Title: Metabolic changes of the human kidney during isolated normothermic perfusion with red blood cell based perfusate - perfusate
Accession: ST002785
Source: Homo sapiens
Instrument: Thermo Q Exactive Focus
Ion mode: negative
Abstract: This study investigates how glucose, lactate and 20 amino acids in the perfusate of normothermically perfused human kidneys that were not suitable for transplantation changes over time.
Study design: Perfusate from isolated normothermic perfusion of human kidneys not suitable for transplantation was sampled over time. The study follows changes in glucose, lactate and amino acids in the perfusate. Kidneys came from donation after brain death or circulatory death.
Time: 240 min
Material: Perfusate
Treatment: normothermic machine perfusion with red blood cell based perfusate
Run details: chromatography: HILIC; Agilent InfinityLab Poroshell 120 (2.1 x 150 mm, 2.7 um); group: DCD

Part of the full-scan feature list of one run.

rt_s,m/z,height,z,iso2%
688,167.983,7.5e4,-,-
688,461.077,6.3e4,-,-
688,303.083,4.9e4,-,-
688,271.998,3.9e4,-,-
688,125.900,3.7e4,-,-
688,144.975,3.0e4,-,-
688,210.992,5.6e4,-,-
688,159.030,5.2e4,-,-
688,403.076,3.2e4,-,-
688,231.014,2.9e4,-,-
688,95.980,8.5e4,-,-
689,100.986,7.1e4,-,-
689,167.057,1.3e5,1,-
689,110.985,9.1e4,-,-
689,311.086,8.5e4,-,-
689,225.008,4.7e4,-,-
689,151.040,3.2e4,-,-
689,202.036,9.4e4,-,-
689,576.190,5.1e4,-,-
690,271.093,1.9e5,-,-
690,601.139,4.1e4,-,-
691,229.002,4.0e4,-,-
691,158.993,1.6e5,-,-
691,96.976,1.0e5,-,-
691,159.077,3.7e4,-,-
691,125.900,3.5e4,-,-
692,196.902,5.3e4,-,-
692,119.070,5.0e4,-,-
692,96.977,4.3e4,-,-
692,112.937,3.1e4,-,-
692,389.061,2.5e5,-,-
692,168.050,1.0e5,-,-
692,388.084,4.9e4,-,-
692,218.030,4.2e4,-,-
692,143.915,3.8e4,-,-
692,151.061,2.9e4,-,-
692,386.050,7.4e4,-,-
692,246.950,6.6e4,-,-
692,189.088,5.3e4,-,-
692,389.029,4.9e4,-,-
692,245.015,4.6e4,-,-
692,368.040,4.5e4,-,-
692,210.910,3.8e4,-,-
693,290.088,2.3e5,-,-
693,175.025,2.0e5,1,-
693,195.906,1.7e5,-,-
693,191.056,9.9e4,-,-
693,232.046,4.8e4,-,-
693,228.877,4.4e4,-,-
693,119.000,4.3e4,-,-
693,216.928,3.8e4,-,-
693,96.986,3.4e4,-,-
693,125.900,3.3e4,-,-
693,192.911,5.9e4,-,-
693,204.015,5.5e4,-,-
693,119.071,4.1e4,-,-
693,147.946,3.2e4,-,-
694,284.920,4.9e4,-,-
694,157.014,3.2e4,-,-
694,373.065,2.2e5,1,-
694,162.041,1.1e5,-,-
694,371.086,7.4e4,-,-
694,306.083,4.7e4,-,-
694,272.883,4.6e4,-,-
694,125.900,4.3e4,-,-
694,252.924,4.1e4,-,-
694,203.020,3.8e4,-,-
694,390.064,3.5e4,-,-
694,270.878,3.1e4,-,-
694,431.016,2.8e4,-,-
694,156.001,2.5e5,-,-
694,98.972,2.0e5,-,-
694,254.913,1.2e5,-,-
694,274.872,1.1e5,-,-
694,176.936,9.8e4,-,-
694,238.918,7.9e4,-,-
694,189.004,6.1e4,-,-
694,76.970,4.8e4,-,-
694,159.965,4.0e4,-,-
694,159.077,3.8e4,-,-
695,178.972,1.8e5,-,-
695,455.081,1.7e5,1,-
695,178.951,7.9e4,-,-
695,181.900,6.2e4,-,-
695,258.877,5.7e4,-,-
695,232.998,3.9e4,-,-
695,198.893,3.2e4,-,-
695,222.923,2.9e4,-,-
695,252.934,2.2e5,-,-
695,389.050,1.2e5,-,-
695,197.895,9.0e4,-,-
695,288.950,5.0e4,-,-
695,364.055,4.0e4,-,-
695,439.086,3.7e4,-,-
695,162.957,3.3e4,-,-
695,140.986,5.4e4,-,-
695,330.911,3.1e4,-,-
695,172.978,3.0e4,-,-
695,298.894,2.9e4,-,-
696,234.933,1.5e5,-,-
696,314.899,1.3e5,-,-
696,314.890,1.3e5,-,-
696,194.937,5.0e4,-,-
696,386.039,1.1e5,-,-
696,154.015,4.1e4,-,-
696,370.910,7.1e4,-,-
696,143.970,2.9e4,-,-
697,276.880,4.8e4,-,-
697,76.978,3.3e4,-,-
697,294.915,9.6e4,-,-
697,170.970,4.1e4,-,-
697,125.900,3.0e4,-,-
697,98.974,4.8e4,-,-
698,123.902,1.3e5,-,-
698,222.955,4.6e4,-,-
698,560.020,4.5e4,-,-
698,484.025,4.3e4,-,-
698,504.994,7.6e4,-,-
698,351.101,7.6e4,-,-
698,292.926,5.1e4,-,-
699,76.978,1.3e5,-,-
699,465.041,9.4e4,-,-
699,446.873,7.0e4,-,-
699,157.006,6.6e4,-,-
700,174.902,1.7e5,-,-
700,124.040,1.0e5,-,-
700,450.845,1.3e5,-,-
701,201.026,2.0e5,-,-
701,212.912,1.8e5,-,-
701,270.908,1.6e5,-,-
701,393.877,2.2e5,-,-
701,260.077,1.1e5,-,-
701,234.975,2.0e5,-,-
701,149.009,1.5e5,-,-
701,348.865,1.1e5,-,-
701,663.852,1.0e5,-,-
702,584.976,1.4e5,-,-
702,89.991,7.1e4,-,-
702,625.855,2.2e5,-,-
702,133.014,2.1e5,-,-
702,819.871,2.1e5,-,-
702,534.071,1.7e5,-,-
702,324.936,1.2e5,-,-
703,640.003,1.9e5,-,-
703,802.799,1.7e5,-,-
703,751.833,1.4e5,-,-
703,195.935,2.1e5,-,-
703,360.949,1.1e5,-,-
703,626.838,1.9e5,-,-
703,449.887,1.4e5,-,-
703,879.308,2.3e5,-,-
703,388.867,2.0e5,-,-
703,350.049,1.5e5,-,-
703,357.910,1.4e5,-,-
703,813.965,1.2e5,-,-
703,319.357,7.9e4,-,-
704,177.964,2.2e5,-,-
704,78.956,1.8e5,-,-
704,711.360,1.7e5,-,-
704,202.988,2.2e5,-,-
704,199.957,2.1e5,-,-
704,394.872,1.5e5,-,-
704,974.274,1.4e5,-,-
704,548.845,1.2e5,-,-
704,889.796,2.0e5,-,-
704,624.860,1.9e5,-,-
704,534.871,1.8e5,-,-
704,615.368,1.5e5,-,-
705,791.328,2.7e5,-,-
705,354.928,1.6e5,-,-
705,446.027,1.3e5,-,-
705,79.966,1.3e5,-,-
705,70.419,1.2e5,-,-
705,704.849,2.4e5,-,-
705,554.844,2.3e5,2,-
705,907.853,1.9e5,2,-
705,93.982,1.5e5,-,-
705,758.765,1.3e5,-,-
705,466.863,2.6e5,-,-
705,995.327,2.4e5,-,-
705,714.818,2.1e5,-,-
705,142.020,1.6e5,-,-
705,176.184,1.6e5,-,-
705,732.391,1.3e5,-,-
705,450.845,1.2e5,-,-
705,348.865,9.4e4,-,-
706,801.816,2.2e5,-,-
706,640.002,1.4e5,-,-
706,902.750,1.0e5,-,-
706,731.892,2.6e5,-,-
706,935.892,1.4e5,-,-
706,802.799,1.4e5,-,-
707,121.039,2.4e5,-,-
707,86.975,2.2e5,-,-
707,643.912,8.2e4,-,-
707,643.325,1.4e5,-,-
707,205.035,2.5e5,-,-
707,172.901,2.3e5,-,-
707,366.983,1.4e5,-,-
708,791.828,2.6e5,-,-
708,79.966,6.1e4,-,-
708,568.840,2.1e5,-,-
708,820.371,1.7e5,-,-
708,294.890,9.3e4,-,-
708,118.999,9.0e4,-,-
708,195.935,2.2e5,-,-
708,403.832,2.1e5,-,-
708,467.047,1.8e5,-,-
708,123.022,1.1e5,-,-
708,85.029,7.9e4,-,-
709,320.062,1.0e5,-,-
709,173.283,1.2e5,-,-
709,201.413,2.1e5,-,-
710,117.019,9.4e4,-,-
710,636.824,1.2e5,-,-
710,350.050,1.2e5,-,-
710,977.775,1.2e5,-,-
710,394.873,1.6e5,-,-
711,394.837,2.5e5,-,-
711,724.828,2.3e5,-,-
711,889.795,2.1e5,-,-
711,570.800,1.7e5,-,-
711,252.944,1.5e5,-,-
711,642.824,1.2e5,-,-
711,157.000,2.6e5,-,-
711,639.007,2.3e5,-,-
711,177.040,2.0e5,-,-
711,450.845,1.5e5,-,-
711,268.938,1.1e5,-,-
711,640.003,1.5e5,-,-
711,284.268,1.5e5,-,-
711,813.964,1.1e5,-,-
711,360.957,9.9e4,-,-
711,329.030,9.8e4,-,-
711,802.799,9.4e4,-,-
712,93.982,1.1e5,-,-
712,145.098,8.8e4,-,-
712,584.799,9.8e4,-,-
712,180.900,1.8e5,-,-
712,446.027,1.6e5,-,-
712,579.795,5.8e4,-,-
713,196.914,2.4e5,-,-
713,879.309,1.2e5,-,-
713,116.072,1.0e5,-,-
713,465.041,9.7e4,-,-
713,312.857,1.0e5,-,-
713,79.966,5.8e4,-,-
714,320.062,1.4e5,-,-
714,159.894,1.2e5,-,-
714,161.046,1.2e5,-,-
714,313.356,1.1e5,-,-
714,307.876,8.0e4,-,-
714,351.061,5.3e4,-,-
714,276.880,1.0e5,-,-
714,174.908,2.4e5,-,-
714,76.979,1.7e5,-,-
714,348.816,1.6e5,-,-
714,186.929,1.9e5,-,-
714,412.847,1.3e5,-,-
714,87.045,5.4e4,-,-
715,119.070,4.6e4,-,-
715,162.894,1.6e5,-,-
716,199.957,1.3e5,-,-
716,130.087,9.9e4,-,-
716,272.887,1.8e5,-,-
716,276.880,9.8e4,-,-
716,171.140,9.4e4,-,-
716,111.020,5.8e4,-,-
716,348.817,1.2e5,-,-
716,436.885,6.5e4,-,-
716,113.024,3.9e4,-,-
717,167.057,9.9e4,-,-
717,302.836,8.3e4,-,-
717,173.281,7.9e4,-,-
717,312.965,7.5e4,-,-
717,203.914,9.7e4,-,-
717,157.087,9.0e4,-,-
717,165.951,1.5e5,-,-
717,217.003,1.3e5,-,-
717,160.892,1.3e5,-,-
717,446.027,1.0e5,-,-
717,256.871,9.7e4,-,-
717,579.796,6.8e4,-,-
718,270.909,9.5e4,-,-
718,300.928,4.8e4,-,-
718,348.104,1.4e5,-,-
718,300.835,8.8e4,-,-
718,156.998,2.6e5,-,-
718,123.022,1.1e5,-,-
718,111.009,9.8e4,-,-
718,164.895,7.4e4,-,-
718,281.248,6.7e4,-,-
718,373.905,5.6e4,-,-
718,366.044,4.2e4,-,-
719,171.103,1.2e5,-,-
719,287.077,8.1e4,-,-
719,350.749,1.7e5,-,-
719,162.982,6.9e4,-,-
719,270.003,6.4e4,-,-
719,129.092,5.9e4,-,-
719,86.975,7.9e4,-,-
719,111.000,5.7e4,-,-
720,276.886,4.1e4,-,-
720,306.376,1.1e5,-,-
720,74.033,5.0e4,-,-
720,704.850,4.1e4,-,-
720,394.883,3.8e4,-,-
721,156.895,1.6e5,-,-
721,202.948,6.8e4,-,-
721,119.070,4.5e4,-,-
721,117.056,3.6e4,-,-
721,311.352,4.2e4,-,-
722,164.011,8.6e4,-,-
722,308.877,4.0e4,-,-
722,79.957,3.9e4,-,-
722,721.824,1.3e5,-,-
722,350.740,1.2e5,-,-
722,393.856,8.2e4,-,-
722,149.072,7.7e4,-,-
722,897.783,6.3e4,-,-
722,175.006,1.5e5,-,-
722,154.966,4.8e4,-,-
723,281.248,5.8e4,-,-
723,165.040,5.4e4,-,-
723,96.986,3.3e4,-,-
723,935.891,3.2e4,-,-
723,174.908,1.4e5,-,-
723,136.991,5.3e4,-,-
723,809.805,7.8e4,-,-
723,157.005,6.0e4,-,-
723,115.003,5.2e4,-,-
724,128.951,4.2e4,-,-
724,199.957,8.1e4,-,-
724,366.044,4.4e4,-,-
724,123.989,4.2e4,-,-
724,373.906,3.9e4,-,-
724,315.254,3.9e4,-,-
724,486.855,3.7e4,-,-
724,194.410,9.6e4,-,-
724,171.139,7.9e4,-,-
724,113.024,3.1e4,-,-
725,306.875,1.7e5,-,-
725,633.843,9.2e4,-,-
725,168.050,7.6e4,-,-
725,174.012,6.9e4,-,-
725,120.012,5.8e4,-,-
725,828.781,5.4e4,-,-
725,163.024,4.3e4,-,-
725,235.973,2.3e5,-,-
725,740.802,1.7e5,-,-
725,123.902,1.0e5,-,-
725,916.762,8.3e4,-,-
725,157.087,7.6e4,-,-
725,131.071,5.3e4,-,-
725,228.004,4.5e4,-,-
726,332.084,1.4e5,-,-
726,241.217,7.5e4,-,-
726,254.371,5.3e4,-,-
726,797.889,5.2e4,-,-
726,125.900,5.2e4,-,-
726,122.033,4.0e4,-,-
726,117.004,1.3e5,-,-
726,171.139,7.3e4,-,-
726,294.892,3.0e4,-,-
726,125.900,3.4e4,-,-
726,926.329,3.2e4,-,-
727,182.094,6.5e4,-,-
727,119.000,4.5e4,-,-
727,368.082,3.5e4,-,-
727,115.007,2.5e5,-,-
727,350.740,7.0e4,-,-
727,151.039,3.2e4,-,-
727,157.087,6.6e4,-,-
727,350.749,6.4e4,-,-
727,136.991,5.5e4,-,-
727,95.986,3.1e4,-,-
728,307.876,1.7e5,-,-
728,566.840,1.3e5,-,-
728,172.958,6.9e4,-,-
728,205.160,5.2e4,-,-
728,171.140,9.3e4,-,-
728,111.947,7.9e4,-,-
728,675.961,7.0e4,-,-
728,565.843,6.9e4,-,-
728,311.352,4.7e4,-,-
728,79.957,3.6e4,-,-
728,156.012,3.5e4,-,-
728,290.107,3.4e4,-,-
728,76.979,1.2e5,-,-
728,652.822,6.5e4,-,-
728,125.900,4.9e4,-,-
729,199.171,6.2e4,-,-
729,119.069,5.9e4,-,-
729,168.050,7.9e4,-,-
729,172.958,6.8e4,-,-
729,604.795,5.4e4,-,-
729,104.035,4.0e4,-,-
730,452.937,7.5e4,-,-
730,270.003,5.0e4,-,-
730,172.089,4.6e4,-,-
